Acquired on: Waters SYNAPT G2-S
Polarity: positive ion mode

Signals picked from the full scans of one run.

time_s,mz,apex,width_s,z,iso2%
1241,495.042,4.6e2,18,-,-
1241,751.193,4.3e2,10,-,-
1241,521.961,3.8e2,26,-,-
1245,182.186,4.8e2,8,-,-
1246,152.115,5.4e2,2,-,-
1246,607.033,4.7e2,18,-,-
1246,1131.277,4.2e2,7,-,-
1246,614.159,3.8e2,2,-,-
1246,1098.273,8.2e2,3,-,-
1246,178.055,4.8e2,2,-,-
1247,538.148,5.6e2,5,-,-
1248,340.035,4.8e2,4,-,-
1248,258.271,5.4e2,8,-,-
1248,1131.244,4.5e2,4,-,-
1248,762.168,4.0e2,9,-,-
1248,1133.258,4.0e2,8,-,-
1248,519.965,4.8e2,5,-,-
1248,136.008,4.4e2,8,-,-
1251,230.241,6.6e2,5,-,-
1252,876.219,7.6e2,9,-,-
1252,133.029,5.5e2,19,-,-
1252,801.204,4.6e2,7,1,-
1252,1025.264,4.0e2,7,-,-
1253,909.221,6.5e2,4,-,-
1254,711.038,3.8e2,13,-,-
1255,951.228,4.3e2,5,-,-
1255,1132.258,7.8e2,11,-,-
1255,550.604,7.2e2,32,-,-
1255,910.219,5.8e2,2,-,-
1255,253.026,4.2e2,6,-,-
1256,836.189,5.3e2,4,-,-
1256,1098.266,7.0e2,16,-,-
1256,285.326,5.6e2,5,-,-
1256,710.173,6.7e2,8,-,-
1256,1192.038,3.8e2,12,-,-
1257,252.030,4.1e2,3,-,-
1257,951.237,7.4e2,5,1,-
1257,877.223,6.5e2,4,-,-
1257,799.217,6.5e2,5,-,-
1257,212.089,5.2e2,6,-,-
